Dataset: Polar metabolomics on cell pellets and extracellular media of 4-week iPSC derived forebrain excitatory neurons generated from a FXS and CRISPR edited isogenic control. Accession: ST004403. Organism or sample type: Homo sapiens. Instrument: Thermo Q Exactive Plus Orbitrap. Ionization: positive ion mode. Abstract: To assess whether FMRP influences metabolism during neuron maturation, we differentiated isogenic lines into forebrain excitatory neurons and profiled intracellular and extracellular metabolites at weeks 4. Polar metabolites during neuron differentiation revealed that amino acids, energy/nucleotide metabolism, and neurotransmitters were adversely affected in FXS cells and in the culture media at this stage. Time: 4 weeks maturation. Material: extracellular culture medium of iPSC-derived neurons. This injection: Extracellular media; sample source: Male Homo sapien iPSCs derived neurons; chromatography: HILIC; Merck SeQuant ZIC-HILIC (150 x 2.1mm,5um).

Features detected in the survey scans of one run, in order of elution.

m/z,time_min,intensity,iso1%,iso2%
115.087,4.59,5.4e5,-,-
136.087,4.59,4.3e5,-,-
125.071,4.59,4.3e5,-,-
101.071,4.59,4.2e5,-,-
109.076,4.59,2.8e5,-,-
99.092,4.59,1.9e5,-,-
110.060,4.59,1.9e5,-,-
116.107,4.59,1.8e5,-,-
141.066,4.59,1.6e5,-,-
212.103,4.59,1.3e5,-,-
123.092,4.59,1.0e5,-,-
120.102,4.59,9.7e4,-,-
154.990,4.59,9.2e4,-,-
142.098,4.59,8.4e4,-,-
152.057,4.59,6.9e4,-,-
154.134,4.59,4.9e4,-,-
168.150,4.59,4.2e4,-,-
136.048,4.62,3.5e5,-,-
184.181,4.62,2.1e5,-,-
125.108,4.62,1.8e5,-,-
89.108,4.62,1.6e5,-,-
224.114,4.62,8.6e4,-,-
115.095,4.62,8.3e4,-,-
78.956,4.62,6.0e4,-,-
195.113,4.62,5.2e4,-,-
238.180,4.62,4.3e4,-,-
173.165,4.62,3.7e4,-,-
237.091,4.64,1.9e5,-,-
87.056,4.64,1.7e5,-,-
129.066,4.64,1.2e5,-,-
131.082,4.64,8.4e4,-,-
111.067,4.64,6.7e4,-,-
105.074,4.64,4.6e4,-,-
149.082,4.66,2.4e5,-,-
163.098,4.66,2.2e5,-,-
131.086,4.66,1.8e5,-,-
144.138,4.66,1.6e5,-,-
250.043,4.66,1.4e5,-,-
115.064,4.66,1.0e5,-,-
150.066,4.66,7.7e4,-,-
204.124,4.66,7.3e4,-,-
265.155,4.66,7.2e4,-,-
113.091,4.66,6.8e4,-,-
216.124,4.66,6.6e4,-,-
187.098,4.66,5.6e4,-,-
258.170,4.69,5.5e5,-,-
146.118,4.69,4.7e5,-,-
267.174,4.69,3.8e5,-,-
210.197,4.69,2.5e5,-,-
146.980,4.69,2.0e5,-,-
267.077,4.69,1.6e5,-,-
123.067,4.69,1.5e5,-,-
138.103,4.69,1.4e5,-,-
137.071,4.69,1.2e5,-,-
261.121,4.69,1.1e5,-,-
102.055,4.69,9.6e4,-,-
115.051,4.69,8.4e4,-,-
215.158,4.69,5.2e4,-,-
154.098,4.71,3.2e5,-,-
152.082,4.71,2.4e5,-,-
144.102,4.71,2.2e5,-,-
155.082,4.71,1.9e5,-,-
148.087,4.71,1.9e5,-,-
226.024,4.71,1.6e5,-,-
140.038,4.71,1.4e5,-,-
73.085,4.71,1.3e5,-,-
285.124,4.71,7.6e4,-,-
125.082,4.74,4.7e5,-,-
70.066,4.74,4.6e5,-,-
137.082,4.74,4.0e5,-,-
209.095,4.74,3.4e5,-,-
146.081,4.74,3.4e5,-,-
224.112,4.74,3.3e5,-,-
244.064,4.74,2.8e5,-,-
146.165,4.74,2.0e5,-,-
470.143,4.76,6.2e5,-,-
260.072,4.76,3.1e5,-,-
119.073,4.78,5.4e5,-,-
101.108,4.78,2.1e5,-,-
142.086,4.78,2.0e5,-,-
237.086,4.81,4.6e5,-,-
149.056,4.81,2.8e5,-,-
345.087,4.81,2.5e5,-,-
404.218,4.81,2.4e5,-,-
518.213,4.83,6.3e5,-,-
132.081,4.83,5.7e5,-,-
440.094,4.83,4.1e5,-,-
409.067,4.83,3.3e5,-,-
584.171,4.83,3.1e5,-,-
394.161,4.83,3.1e5,-,-
104.062,4.83,2.9e5,-,-
388.198,4.83,2.5e5,-,-
77.039,4.85,6.0e5,-,-
294.155,4.85,5.5e5,-,-
387.084,4.85,4.3e5,-,-
162.092,4.85,3.7e5,-,-
93.070,4.88,6.6e5,-,-
266.079,4.88,3.4e5,-,-
235.080,4.90,3.3e5,-,-
421.137,4.90,2.8e5,-,-
